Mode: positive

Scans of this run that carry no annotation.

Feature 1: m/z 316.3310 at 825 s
| m/z | rel. int. |
|---|---|
| 88.0791 | 100 |
| 316.3311 | 50 |
| 106.0906 | 41 |
| 70.0663 | 11 |
| 259.1753 | 11 |
| 298.3083 | 8 |
| 98.1071 | 7 |
| 219.0992 | 6 |
| 71.0896 | 5 |
| 298.3316 | 5 |
| 237.9764 | 4 |
| 158.0782 | 4 |
| 263.1140 | 4 |
| 179.8208 | 4 |

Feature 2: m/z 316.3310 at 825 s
| m/z | rel. int. |
|---|---|
| 106.0903 | 100 |
| 88.0805 | 62 |
| 316.3301 | 44 |
| 70.0680 | 41 |
| 71.0890 | 18 |
| 107.0918 | 17 |
| 102.0978 | 16 |
| 298.3113 | 15 |
| 91.0629 | 13 |
| 299.3258 | 10 |
| 120.9059 | 10 |
| 131.0882 | 9 |
| 170.1038 | 9 |
| 75.9564 | 6 |

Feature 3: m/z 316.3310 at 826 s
| m/z | rel. int. |
|---|---|
| 88.0813 | 100 |
| 316.3344 | 87 |
| 106.0898 | 50 |
| 298.3232 | 19 |
| 70.0710 | 19 |
| 298.3070 | 11 |
| 89.0776 | 10 |
| 255.3025 | 10 |
| 119.0672 | 9 |
| 149.1421 | 9 |
| 299.3345 | 9 |
| 206.1652 | 8 |
| 80.0648 | 8 |
| 174.1364 | 6 |

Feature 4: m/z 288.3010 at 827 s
| m/z | rel. int. |
|---|---|
| 88.0794 | 100 |
| 106.0913 | 83 |
| 288.2997 | 56 |
| 70.0694 | 39 |
| 102.0982 | 18 |
| 85.1032 | 14 |
| 71.0858 | 7 |
| 88.1234 | 6 |
| 270.2733 | 6 |
| 71.0725 | 4 |
| 70.0988 | 4 |
| 177.9865 | 4 |
| 270.2989 | 3 |
| 260.1629 | 3 |

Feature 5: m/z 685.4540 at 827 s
| m/z | rel. int. |
|---|---|
| 685.4564 | 100 |
| 390.2874 | 2 |
| 460.2008 | 2 |
| 628.6721 | 2 |
| 467.3475 | 1 |
| 504.4926 | 1 |
| 433.2427 | 1 |
| 668.3128 | 1 |
| 347.3233 | 1 |
| 81.0697 | 1 |
| 193.1005 | 1 |
| 668.3656 | 1 |
| 570.4521 | 1 |
| 99.0831 | 1 |

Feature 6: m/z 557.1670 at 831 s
| m/z | rel. int. |
|---|---|
| 557.1662 | 100 |
| 539.3853 | 9 |
| 197.0448 | 5 |
| 541.3707 | 5 |
| 360.0780 | 5 |
| 211.0260 | 3 |
| 273.3001 | 3 |
| 223.0988 | 3 |
| 77.0407 | 2 |
| 209.0353 | 2 |
| 268.1212 | 2 |
| 200.0691 | 2 |
| 200.0499 | 2 |
| 200.0596 | 2 |

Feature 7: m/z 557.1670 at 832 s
| m/z | rel. int. |
|---|---|
| 557.1693 | 100 |
| 471.0609 | 9 |
| 492.0992 | 6 |
| 209.0345 | 5 |
| 539.3879 | 5 |
| 227.0981 | 4 |
| 200.0702 | 4 |
| 260.1192 | 3 |
| 136.0762 | 3 |
| 171.1040 | 3 |
| 472.0794 | 3 |
| 369.9109 | 3 |
| 266.1180 | 3 |
| 215.0686 | 3 |

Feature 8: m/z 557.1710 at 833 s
| m/z | rel. int. |
|---|---|
| 557.1663 | 100 |
| 541.3870 | 17 |
| 539.3643 | 12 |
| 265.1071 | 7 |
| 199.0689 | 6 |
| 110.0688 | 5 |
| 182.0178 | 5 |
| 335.1795 | 5 |
| 187.2336 | 4 |
| 472.0759 | 4 |
| 152.0220 | 4 |
| 374.3359 | 4 |
| 267.0092 | 4 |
| 185.0943 | 3 |

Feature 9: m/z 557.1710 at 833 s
| m/z | rel. int. |
|---|---|
| 557.1665 | 100 |
| 539.3820 | 25 |
| 200.0725 | 11 |
| 209.0432 | 7 |
| 540.3947 | 7 |
| 283.0663 | 7 |
| 471.1310 | 7 |
| 256.2704 | 7 |
| 177.0591 | 7 |
| 208.0441 | 7 |
| 529.1337 | 7 |
| 266.1416 | 5 |
| 520.0740 | 5 |
| 188.9956 | 5 |

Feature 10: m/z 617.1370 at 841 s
| m/z | rel. int. |
|---|---|
| 617.1367 | 100 |
| 284.0547 | 1 |

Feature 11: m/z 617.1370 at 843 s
| m/z | rel. int. |
|---|---|
| 617.1376 | 100 |
| 95.0902 | 1 |
| 208.0457 | 1 |
| 531.1779 | 1 |

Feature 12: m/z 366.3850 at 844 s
| m/z | rel. int. |
|---|---|
| 284.3046 | 100 |
| 285.3069 | 18 |
| 88.0792 | 10 |
| 200.2093 | 8 |
| 102.0970 | 7 |
| 165.9821 | 5 |
| 166.9892 | 4 |
| 116.1127 | 4 |
| 199.9737 | 3 |
| 201.2109 | 2 |
| 324.3341 | 2 |
| 89.0831 | 2 |

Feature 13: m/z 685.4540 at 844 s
| m/z | rel. int. |
|---|---|
| 685.4547 | 100 |
| 223.0804 | 4 |
| 250.2528 | 4 |
| 109.1017 | 3 |
| 392.3207 | 2 |
| 669.5884 | 2 |
| 149.1326 | 2 |
| 267.0103 | 2 |
| 138.0226 | 1 |
| 523.1406 | 1 |
| 244.1300 | 1 |
| 305.9896 | 1 |
| 465.2442 | 1 |
| 484.1345 | 1 |

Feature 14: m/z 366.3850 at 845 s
| m/z | rel. int. |
|---|---|
| 284.3045 | 100 |
| 285.3069 | 36 |
| 88.0795 | 16 |
| 200.2083 | 16 |
| 102.0942 | 13 |
| 116.1103 | 6 |
| 201.2083 | 5 |
| 93.0724 | 4 |
| 165.9822 | 4 |
| 326.3406 | 3 |
| 256.2730 | 3 |
| 326.9741 | 3 |
| 95.0919 | 2 |
| 324.3339 | 2 |

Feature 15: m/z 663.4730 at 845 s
| m/z | rel. int. |
|---|---|
| 495.2809 | 100 |
| 439.2159 | 83 |
| 383.1518 | 55 |
| 327.0872 | 37 |
| 496.2831 | 28 |
| 440.2201 | 15 |
| 551.3436 | 13 |
| 384.1543 | 7 |
| 328.0922 | 4 |
| 552.3468 | 4 |
| 497.2958 | 3 |
| 251.0522 | 3 |
| 121.0170 | 2 |

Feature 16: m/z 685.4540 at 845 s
| m/z | rel. int. |
|---|---|
| 685.4528 | 100 |
| 250.2588 | 15 |
| 667.5154 | 6 |
| 121.0183 | 6 |
| 591.2456 | 3 |
| 251.2638 | 3 |
| 268.2781 | 2 |
| 293.0770 | 2 |
| 431.2088 | 2 |
| 119.0905 | 2 |
| 549.2520 | 2 |
| 594.7613 | 2 |
| 554.3619 | 2 |
| 288.3011 | 2 |

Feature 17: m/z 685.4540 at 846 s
| m/z | rel. int. |
|---|---|
| 685.4562 | 100 |
| 250.2625 | 10 |
| 121.0196 | 5 |
| 137.0155 | 5 |
| 643.5045 | 4 |
| 644.1635 | 4 |
| 186.1002 | 4 |
| 251.2748 | 4 |
| 209.0554 | 4 |
| 672.4839 | 3 |
| 264.2743 | 3 |
| 221.0963 | 3 |
| 469.1209 | 2 |
| 109.0986 | 2 |

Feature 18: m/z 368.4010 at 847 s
| m/z | rel. int. |
|---|---|
| 368.4029 | 100 |
| 200.2070 | 85 |
| 102.0979 | 11 |
| 88.0801 | 8 |
| 165.9856 | 8 |
| 116.1131 | 6 |
| 130.1279 | 6 |
| 201.2129 | 5 |
| 166.9913 | 5 |
| 81.0730 | 5 |
| 134.0233 | 4 |
| 285.3095 | 4 |
| 252.9573 | 3 |
| 199.9748 | 3 |

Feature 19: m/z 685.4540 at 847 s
| m/z | rel. int. |
|---|---|
| 685.4514 | 100 |
| 250.2626 | 22 |
| 81.0733 | 4 |
| 542.2142 | 4 |
| 268.2733 | 3 |
| 644.2055 | 3 |
| 529.2818 | 3 |
| 640.2487 | 3 |
| 207.0414 | 3 |
| 188.1245 | 2 |
| 289.1004 | 2 |
| 526.2113 | 2 |
| 424.5064 | 2 |
| 218.1381 | 2 |

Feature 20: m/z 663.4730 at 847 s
| m/z | rel. int. |
|---|---|
| 495.2811 | 100 |
| 439.2174 | 81 |
| 383.1524 | 41 |
| 327.0887 | 24 |
| 496.2846 | 22 |
| 440.2222 | 18 |
| 384.1560 | 6 |
| 551.3430 | 6 |
| 328.0930 | 4 |
| 497.2881 | 4 |
| 251.0544 | 3 |
| 137.0133 | 3 |
| 247.1404 | 2 |
| 121.0196 | 2 |

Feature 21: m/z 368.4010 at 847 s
| m/z | rel. int. |
|---|---|
| 368.4002 | 100 |
| 200.2075 | 83 |
| 88.0803 | 22 |
| 102.0976 | 18 |
| 324.3324 | 6 |
| 201.2130 | 6 |
| 165.9834 | 5 |
| 166.9928 | 5 |
| 256.2721 | 4 |
| 243.2615 | 4 |
| 228.2452 | 3 |
| 285.3117 | 3 |
| 97.1064 | 3 |
| 199.9735 | 3 |

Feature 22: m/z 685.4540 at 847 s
| m/z | rel. int. |
|---|---|
| 685.4560 | 100 |
| 250.2634 | 32 |
| 415.1278 | 10 |
| 268.2696 | 10 |
| 208.2036 | 10 |
| 124.0824 | 9 |
| 121.0182 | 8 |
| 209.0238 | 7 |
| 643.5948 | 6 |
| 644.1652 | 6 |
| 95.0952 | 5 |
| 213.0597 | 5 |
| 137.0099 | 5 |
| 238.2683 | 5 |

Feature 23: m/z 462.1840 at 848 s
| m/z | rel. int. |
|---|---|
| 462.1847 | 100 |
| 420.1743 | 12 |
| 266.9811 | 12 |
| 141.9832 | 9 |
| 307.0007 | 8 |
| 320.0101 | 7 |
| 183.9948 | 5 |
| 224.9695 | 4 |
| 248.9705 | 3 |
| 235.0064 | 3 |
| 165.9823 | 3 |
| 291.0019 | 2 |
| 98.0112 | 2 |
| 264.9843 | 2 |

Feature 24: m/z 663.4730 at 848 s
| m/z | rel. int. |
|---|---|
| 495.2812 | 100 |
| 439.2178 | 72 |
| 383.1530 | 50 |
| 327.0886 | 35 |
| 496.2825 | 24 |
| 440.2199 | 17 |
| 551.3477 | 12 |
| 384.1602 | 10 |
| 552.3489 | 8 |
| 441.2206 | 5 |
| 121.0159 | 3 |
| 498.2931 | 2 |
| 251.0585 | 2 |
| 497.2972 | 2 |

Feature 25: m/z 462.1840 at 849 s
| m/z | rel. int. |
|---|---|
| 462.1854 | 100 |
| 420.1733 | 12 |
| 266.9807 | 12 |
| 141.9846 | 11 |
| 307.0011 | 8 |
| 224.9678 | 7 |
| 320.0092 | 6 |
| 183.9965 | 5 |
| 248.9701 | 5 |
| 223.0061 | 3 |
| 444.1715 | 3 |
| 308.0038 | 2 |
| 304.0121 | 2 |
| 267.9856 | 2 |

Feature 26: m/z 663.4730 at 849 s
| m/z | rel. int. |
|---|---|
| 495.2821 | 100 |
| 439.2170 | 92 |
| 383.1526 | 54 |
| 327.0878 | 35 |
| 496.2852 | 26 |
| 440.2212 | 19 |
| 328.0940 | 8 |
| 551.3439 | 8 |
| 384.1554 | 8 |
| 251.0551 | 7 |
| 552.3516 | 3 |
| 225.1003 | 3 |
| 497.2981 | 2 |
| 363.1756 | 2 |

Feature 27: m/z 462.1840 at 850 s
| m/z | rel. int. |
|---|---|
| 462.1856 | 100 |
| 266.9822 | 13 |
| 420.1765 | 11 |
| 141.9840 | 8 |
| 307.0023 | 7 |
| 248.9706 | 5 |
| 224.9724 | 4 |
| 444.1774 | 4 |
| 320.0090 | 4 |
| 183.9974 | 3 |
| 334.0157 | 2 |
| 267.9789 | 2 |
| 235.0050 | 2 |
| 264.9919 | 2 |

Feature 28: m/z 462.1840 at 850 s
| m/z | rel. int. |
|---|---|
| 462.1845 | 100 |
| 141.9856 | 11 |
| 420.1734 | 10 |
| 266.9801 | 9 |
| 183.9968 | 9 |
| 320.0060 | 9 |
| 307.0017 | 8 |
| 224.9660 | 5 |
| 248.9747 | 4 |
| 444.1655 | 4 |
| 223.0092 | 3 |
| 235.0095 | 3 |
| 307.9998 | 3 |
| 422.1620 | 3 |

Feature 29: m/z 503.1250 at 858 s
| m/z | rel. int. |
|---|---|
| 281.0608 | 100 |
| 147.0723 | 59 |
| 265.0291 | 44 |
| 282.0621 | 42 |
| 149.0524 | 36 |
| 326.9765 | 32 |
| 283.0582 | 18 |
| 266.0299 | 14 |
| 248.9964 | 13 |
| 73.0504 | 12 |
| 148.0738 | 9 |
| 299.0693 | 6 |
| 221.0928 | 5 |
| 327.9718 | 5 |

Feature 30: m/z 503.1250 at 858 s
| m/z | rel. int. |
|---|---|
| 281.0609 | 100 |
| 147.0719 | 52 |
| 326.9776 | 31 |
| 149.0502 | 30 |
| 265.0287 | 28 |
| 282.0627 | 23 |
| 248.9975 | 15 |
| 73.0514 | 10 |
| 283.0569 | 8 |
| 328.9741 | 7 |
| 266.0276 | 5 |
| 267.0216 | 5 |
| 148.0704 | 5 |
| 268.9983 | 5 |
